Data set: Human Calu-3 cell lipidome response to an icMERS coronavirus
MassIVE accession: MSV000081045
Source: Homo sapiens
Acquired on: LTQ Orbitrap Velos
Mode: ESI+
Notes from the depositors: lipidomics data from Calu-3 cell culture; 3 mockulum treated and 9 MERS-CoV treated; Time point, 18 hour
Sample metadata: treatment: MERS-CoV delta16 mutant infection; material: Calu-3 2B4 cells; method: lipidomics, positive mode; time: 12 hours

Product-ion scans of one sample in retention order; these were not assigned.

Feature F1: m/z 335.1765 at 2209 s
**s (over 20%)** 243.141 271.217 279.089
**m (5 to 20%)** 215.195 223.008 277.137 281.229 317.353
**w (up to 5%)** 193.081 204.993 213.149 269.233 283.254 295.305 305.232

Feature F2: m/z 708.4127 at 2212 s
**s (over 20%)** 184.049 621.398 690.672
**m (5 to 20%)** 523.611 525.559 567.652 577.325 620.428 622.123 623.497 647.596 648.502 649.566 650.626 663.749 689.640 691.688 699.117

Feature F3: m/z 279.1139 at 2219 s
**s (over 20%)** 215.098 223.014 279.113
**m (5 to 20%)** 187.096 205.000 261.218
**w (up to 5%)** 149.076 159.077 167.062 193.041 197.220 199.131 221.144 223.895 225.063 244.165 262.289

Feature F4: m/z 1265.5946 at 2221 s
**s (over 20%)** 643.362 644.378 645.374

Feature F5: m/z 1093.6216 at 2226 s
**s (over 20%)** 361.213 417.307 473.357 621.342
**m (5 to 20%)** 249.151 305.151

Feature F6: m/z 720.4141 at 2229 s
**s (over 20%)** 621.389
**m (5 to 20%)** 184.001 364.295
**w (up to 5%)** 357.356 605.788 622.439 659.664 660.361 702.682 703.418

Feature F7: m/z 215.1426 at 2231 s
**s (over 20%)** 159.049
**m (5 to 20%)** 57.083 173.220 187.203 197.184
**w (up to 5%)** 155.157 157.120 198.206

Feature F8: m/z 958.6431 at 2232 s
**s (over 20%)** 279.114 335.177 453.123 509.185 621.310
**m (5 to 20%)** 215.141 223.051 271.205 433.155 565.250
**w (up to 5%)** 117.923 158.130 239.829 273.146 397.058 531.534 601.717 692.767

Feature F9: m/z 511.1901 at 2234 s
**s (over 20%)** 223.052 224.055 454.125 455.129 511.191
**m (5 to 20%)** 225.057 279.114 280.118 281.121
**w (up to 5%)** 241.063 242.066 243.068 297.126 298.128 299.132 398.062 399.066 453.123

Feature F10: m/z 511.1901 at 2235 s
**s (over 20%)** 454.156 455.151
**m (5 to 20%)** 222.985 223.995 280.179 453.217
**w (up to 5%)** 225.045 279.117 281.097 399.132 493.540

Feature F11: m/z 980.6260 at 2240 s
**s (over 20%)** 643.432
**m (5 to 20%)** 577.536 579.255 903.718 962.841
**w (up to 5%)** 360.257 513.595 651.156 700.365 782.550 840.469 848.552 895.484 921.471 924.563 936.580 944.551 963.657

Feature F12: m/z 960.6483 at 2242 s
**s (over 20%)** 621.409 622.394 623.389
**w (up to 5%)** 340.361

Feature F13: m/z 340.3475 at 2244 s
**s (over 20%)** 305.359 323.358
**m (5 to 20%)** 322.384
**w (up to 5%)** 199.169 227.231 241.225 242.274 256.278 270.267 284.333 304.336

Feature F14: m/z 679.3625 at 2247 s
**s (over 20%)** 342.111 419.278 516.282 551.912 619.215 621.584 627.092 661.617 662.584 663.285 669.618
**m (5 to 20%)** 248.025 438.274 493.575 509.542 648.853

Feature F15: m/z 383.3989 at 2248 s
**s (over 20%)** 94.084 98.953 127.073 267.055 272.060 274.719 285.336 324.334 327.080 365.361
**m (5 to 20%)** 270.836

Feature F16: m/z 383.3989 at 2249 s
**s (over 20%)** 365.439
**m (5 to 20%)** 239.296 251.199 271.197 295.335 299.212 301.265 309.273 322.338 323.294 324.334 325.329 327.076 337.388 338.399 347.333 366.447
**w (up to 5%)** 254.253

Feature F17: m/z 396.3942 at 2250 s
**s (over 20%)** 223.088 368.419 378.463 379.387 396.395
**m (5 to 20%)** 125.152 192.206 241.161 284.299 285.171 305.354 306.308 324.383 337.355 338.367 354.319 355.327 360.423

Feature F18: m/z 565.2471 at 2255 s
**s (over 20%)** 509.259
**m (5 to 20%)** 271.220 335.203 453.184 547.493
**w (up to 5%)** 215.091 241.214 279.182 424.509 546.512

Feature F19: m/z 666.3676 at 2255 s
**s (over 20%)** 509.185 621.309
**m (5 to 20%)** 271.206 279.114 335.177 433.154 453.123 565.248
**w (up to 5%)** 215.143 223.052

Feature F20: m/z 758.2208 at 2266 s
**s (over 20%)** 149.045 184.073 221.084 225.042 281.051 299.062 341.018 344.977 359.029
**m (5 to 20%)** 147.066 167.056 207.032 239.094 266.998 285.009 326.965 355.069 415.037

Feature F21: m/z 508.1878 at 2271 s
**s (over 20%)** 237.012 459.147
**m (5 to 20%)** 453.197
**w (up to 5%)** 311.125 458.050 490.506 491.433

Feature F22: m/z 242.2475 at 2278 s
**s (over 20%)** 200.214 224.208 225.285
**m (5 to 20%)** 99.048 102.119 125.089 142.121 146.160 154.099 166.160 182.205 183.131 184.231 184.977 189.177 206.224 207.255 226.248

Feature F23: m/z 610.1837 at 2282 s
**s (over 20%)** 221.084 285.010 355.070
**m (5 to 20%)** 147.066 149.045 239.095 266.999 281.051 299.062 400.985 415.037
**w (up to 5%)** 326.966 344.975 418.995 489.053

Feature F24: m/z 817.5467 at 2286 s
**s (over 20%)** 576.344 632.431 688.528
**m (5 to 20%)** 219.117 505.329 631.561
**w (up to 5%)** 433.376 457.371 459.259 687.668 799.755

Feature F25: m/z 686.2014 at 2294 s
**s (over 20%)** 149.045 221.084 223.081 225.044 281.051 341.017 342.018 343.015 355.070 356.071 357.068 359.028 360.029 361.025 429.086 431.087
**m (5 to 20%)** 285.011 402.980

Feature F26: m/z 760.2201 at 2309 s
**s (over 20%)** 183.992 281.029 505.231
**m (5 to 20%)** 282.074 283.054 299.048 301.144 341.098 343.063 429.214 430.112 431.149 503.149 504.245 522.508 742.698
**w (up to 5%)** 355.225 741.952

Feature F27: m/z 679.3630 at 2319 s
**s (over 20%)** 184.091 549.528 619.604 621.274 661.422 662.647
**m (5 to 20%)** 263.043 376.338 397.675 459.491 507.397 523.265 553.165 581.005 594.118 605.708 635.215 652.481

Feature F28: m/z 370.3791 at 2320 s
**s (over 20%)** 195.036 352.357
**m (5 to 20%)** 116.968 128.954 268.951 310.996 314.314 329.007
**w (up to 5%)** 95.085 97.101 106.086 174.970 215.230 353.201 358.330

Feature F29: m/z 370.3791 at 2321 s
**s (over 20%)** 352.398 355.119
**m (5 to 20%)** 329.030 353.388
**w (up to 5%)** 195.120 282.197 296.314

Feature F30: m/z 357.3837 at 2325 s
**s (over 20%)** 96.124 128.954 267.897 268.995 287.007 288.008 294.360 312.325 349.974

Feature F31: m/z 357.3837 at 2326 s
**s (over 20%)** 321.331 339.291 340.224
**m (5 to 20%)** 135.032 205.200 231.106 247.111 268.058 269.164 269.980 283.291 287.050 297.233 299.101 301.141 313.365 341.288 343.355

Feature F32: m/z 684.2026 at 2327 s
**s (over 20%)** 149.045 221.084 225.043 281.051 285.010 341.018 355.070 359.028 400.985
**m (5 to 20%)** 147.066 207.032 223.064 239.095 264.268 265.272 266.999 299.061 324.986

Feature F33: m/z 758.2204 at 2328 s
**s (over 20%)** 149.045 184.073 221.084 225.043 281.051 299.062 341.017 355.070 359.028 415.036
**m (5 to 20%)** 147.066 167.056 207.032 239.094 285.011 326.964 344.977 429.088

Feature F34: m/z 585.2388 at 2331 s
**s (over 20%)** 568.189
**m (5 to 20%)** 211.209 340.021 566.699
**w (up to 5%)** 541.257

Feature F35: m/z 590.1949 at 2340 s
**s (over 20%)** 544.691 571.636 572.622 573.467
**m (5 to 20%)** 221.117 291.279 396.751 397.367 457.544 476.311 505.103 505.755 529.552 530.711 531.440 532.149 554.795 555.500

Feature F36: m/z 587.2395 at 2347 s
**s (over 20%)** 570.098
**m (5 to 20%)** 211.197 212.240
**w (up to 5%)** 213.207 340.120 341.230 342.001 393.434 542.847 568.427 570.792

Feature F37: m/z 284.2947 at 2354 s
**s (over 20%)** 249.216 267.213
**m (5 to 20%)** 247.210 248.293 266.236
**w (up to 5%)** 137.111 151.087 171.161 178.124 199.166 211.258 214.239 267.827

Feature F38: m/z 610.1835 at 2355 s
**s (over 20%)** 221.084 281.051 285.010 355.070
**m (5 to 20%)** 149.045 239.095 266.999 299.062 400.985 415.037
**w (up to 5%)** 147.066 167.055 326.966 344.977 418.995 489.057

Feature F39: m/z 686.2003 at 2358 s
**s (over 20%)** 149.045 221.084 223.080 225.043 239.095 281.051 285.009 341.017 342.018 343.015 355.069 356.070 357.067 359.029 360.028 361.026 429.088 431.088

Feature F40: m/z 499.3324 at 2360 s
**s (over 20%)** 443.271
**m (5 to 20%)** 387.208 499.333

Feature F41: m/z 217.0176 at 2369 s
**s (over 20%)** 154.960 157.137 173.047 199.005
**m (5 to 20%)** 111.036 119.125 129.014 133.007 135.033 147.131 158.073 175.206 200.152 202.101
**w (up to 5%)** 95.084 105.087 159.069 189.161

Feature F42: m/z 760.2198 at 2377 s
**s (over 20%)** 184.002 281.107 283.037 431.106 503.110 505.144 742.864
**m (5 to 20%)** 282.021 299.062 301.069 357.033 417.065 429.213 430.169 504.185 522.486
**w (up to 5%)** 355.218 743.700

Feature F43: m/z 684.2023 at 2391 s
**s (over 20%)** 149.045 221.084 225.043 341.018 355.070 359.029 429.089
**m (5 to 20%)** 147.066 207.032 223.064 239.095 266.999 281.052 285.010 299.062 400.984 475.002
**w (up to 5%)** 418.996

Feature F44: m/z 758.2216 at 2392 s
**s (over 20%)** 149.045 184.073 221.084 281.051 299.062 341.018 355.070 359.029 415.037
**m (5 to 20%)** 147.066 207.033 225.043 239.095 285.009 326.966 344.977 429.088 475.001

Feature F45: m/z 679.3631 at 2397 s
**s (over 20%)** 184.064 490.675 612.807 619.512 631.880 661.486 662.529
**m (5 to 20%)** 309.135 420.248 493.441 507.733 523.330 594.220 621.401 623.486 629.707 633.499 635.374

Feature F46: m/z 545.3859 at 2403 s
**s (over 20%)** 527.615 528.495
**m (5 to 20%)** 158.009 209.045 323.358 398.405 425.485 428.261 431.504 435.370 457.032 458.199 469.389 485.455 498.606 500.433 504.534 510.514

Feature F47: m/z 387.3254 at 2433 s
**s (over 20%)** 201.065
**m (5 to 20%)** 173.024 201.998 219.139 369.357
**w (up to 5%)** 217.150 243.167 370.414

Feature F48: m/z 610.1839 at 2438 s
**s (over 20%)** 221.084 285.010 355.070
**m (5 to 20%)** 149.045 239.095 266.999 281.051 299.061 371.046 400.984 415.037
**w (up to 5%)** 147.066 344.977 372.051 418.994

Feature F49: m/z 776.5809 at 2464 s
**s (over 20%)** 184.037 758.639
**m (5 to 20%)** 577.583 591.731 759.671
**w (up to 5%)** 421.425 614.587

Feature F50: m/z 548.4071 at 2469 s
**s (over 20%)** 394.482 530.443
**m (5 to 20%)** 531.459
**w (up to 5%)** 395.441 503.394 505.475

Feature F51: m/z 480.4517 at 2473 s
**s (over 20%)** 434.512 435.397 462.547 463.368
**m (5 to 20%)** 127.049 168.075 240.179 339.376 342.288 363.967 383.317 396.479 407.425 421.318 422.328 423.413 464.361 470.874

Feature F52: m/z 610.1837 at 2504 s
**s (over 20%)** 221.084 285.010 355.070
**m (5 to 20%)** 149.045 239.095 266.999 281.051 299.062 400.984 415.036
**w (up to 5%)** 147.066 225.042 326.966 344.977 418.993 489.054

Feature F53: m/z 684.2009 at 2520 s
**s (over 20%)** 149.045 221.084 225.043 341.018 355.070 359.029 429.088
**m (5 to 20%)** 147.066 207.032 223.064 239.095 266.999 281.051 285.009 299.061 400.984 418.996 475.003

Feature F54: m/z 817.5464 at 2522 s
**s (over 20%)** 184.073 195.003 433.234 461.204 463.219 479.214 481.230
**m (5 to 20%)** 107.056 130.982 133.937 151.150 172.995 320.126 337.219 513.076 527.308 577.139 780.414

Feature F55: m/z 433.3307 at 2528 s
**s (over 20%)** 85.023 127.040 141.020 275.074 289.100 307.182
**m (5 to 20%)** 99.030 148.954 293.178
**w (up to 5%)** 320.866 415.435

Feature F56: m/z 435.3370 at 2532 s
**s (over 20%)** 85.099 127.052 128.079 141.068 142.099 171.136 275.213 276.188 277.122 289.212 290.173 291.189 322.985 417.484 418.494
**m (5 to 20%)** 309.164 375.427 376.908

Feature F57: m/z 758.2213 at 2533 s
**s (over 20%)** 149.045 184.073 221.085 225.043 281.051 299.062 341.018 355.070 359.028 415.037
**m (5 to 20%)** 147.065 167.056 207.033 239.095 285.010 326.966 344.977 429.090

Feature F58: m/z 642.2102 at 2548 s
**s (over 20%)** 355.044 371.149 445.276 593.180 624.222 625.448
**m (5 to 20%)** 222.960 280.315 328.958 457.002 557.426 582.446 590.918 606.789 607.399 633.963
**w (up to 5%)** 427.034 584.405

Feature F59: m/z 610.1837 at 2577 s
**s (over 20%)** 221.084 285.010 355.070
**m (5 to 20%)** 149.045 239.095 266.999 281.051 299.061 400.985 415.037
**w (up to 5%)** 147.066 225.043 344.974 418.994

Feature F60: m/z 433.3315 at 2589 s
**s (over 20%)** 85.068 127.067 141.048 275.095 289.117 307.266
**m (5 to 20%)** 99.052 148.985 293.173
**w (up to 5%)** 320.978 322.963 415.392

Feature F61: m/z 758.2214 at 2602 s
**s (over 20%)** 149.045 184.073 221.084 225.043 281.051 299.062 341.017 359.028
**m (5 to 20%)** 147.065 167.055 207.032 239.094 285.010 324.987 326.966 344.976 355.069 415.036

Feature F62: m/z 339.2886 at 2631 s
**s (over 20%)** 95.103 135.060 149.149 247.198 265.270 321.294
**m (5 to 20%)** 81.093 109.124 121.090 123.106 137.117 151.118 163.194 167.134 191.166 195.173 267.322 285.344

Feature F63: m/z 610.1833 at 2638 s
**s (over 20%)** 221.084 285.009 355.070
**m (5 to 20%)** 149.045 239.095 266.999 281.051 299.062 400.985 415.036
**w (up to 5%)** 147.065 326.965 344.977 418.996 489.056

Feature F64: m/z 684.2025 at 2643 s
**s (over 20%)** 149.045 221.084 225.043 341.017 355.070 359.028 429.088
**m (5 to 20%)** 147.066 207.032 223.064 239.095 266.999 281.051 285.010 299.062 400.985 475.004
**w (up to 5%)** 184.074

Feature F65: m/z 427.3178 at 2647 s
**s (over 20%)** 128.976 269.182 287.223 315.223 409.376
**m (5 to 20%)** 111.005 185.099 189.188 201.046 203.186 255.260 297.116 311.010 367.262 371.398 381.457 410.433
**w (up to 5%)** 357.325

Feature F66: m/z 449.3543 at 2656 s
**s (over 20%)** 85.011 141.001 142.069 289.026 290.181 291.151 307.302 308.186 309.249 431.427
**m (5 to 20%)** 99.089 123.048 143.110 151.085 389.293 391.428 393.225 432.281

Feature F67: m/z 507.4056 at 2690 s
**s (over 20%)** 489.531 490.467
**m (5 to 20%)** 409.373
**w (up to 5%)** 224.953 253.157 271.150 309.249 317.287 322.841 338.304 369.409 410.802 448.547 477.388 488.517 495.447 498.511 499.345

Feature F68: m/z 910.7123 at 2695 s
**s (over 20%)** 463.784 517.689 648.583 649.747 650.635 711.683 748.607 793.607 820.435 851.491 892.834 893.683
**m (5 to 20%)** 289.075 356.205 532.572 575.620 782.926 853.752

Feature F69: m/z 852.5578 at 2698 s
**s (over 20%)** 183.968 528.759 653.777 667.629 765.666 767.693 792.849 793.874 794.677 809.416 834.377 834.984 843.712
**m (5 to 20%)** 524.336 603.679 698.833 821.178 823.661

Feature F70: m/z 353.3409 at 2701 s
**s (over 20%)** 299.294 353.339
**m (5 to 20%)** 95.085 97.101 109.101 111.117 123.117 281.284
**w (up to 5%)** 103.075 121.101 125.096 125.133 135.117 137.133 139.112 149.133 261.257 263.273

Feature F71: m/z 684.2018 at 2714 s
**s (over 20%)** 149.045 221.084 225.043 341.018 355.070 359.029 429.089
**m (5 to 20%)** 147.066 207.033 223.063 239.095 266.999 281.051 285.010 299.062 400.985 475.002
**w (up to 5%)** 184.074

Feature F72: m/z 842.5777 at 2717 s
**s (over 20%)** 518.617 657.722 680.647 824.623
**m (5 to 20%)** 196.193 449.314 488.575 502.741 505.299 582.763 604.781 656.822 741.644 750.862 761.620 782.850 783.574 784.727

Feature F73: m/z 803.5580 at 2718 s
**s (over 20%)** 219.112 220.092 786.546
**m (5 to 20%)** 203.064 221.089 730.526 785.724
**w (up to 5%)** 204.070 561.289 729.450 783.975

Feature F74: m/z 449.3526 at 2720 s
**s (over 20%)** 85.072 99.040 141.093 142.062 289.261 290.184 291.185 308.198 309.183
**m (5 to 20%)** 86.043 143.067 307.179
**w (up to 5%)** 149.044 150.023 167.018 168.026 430.918
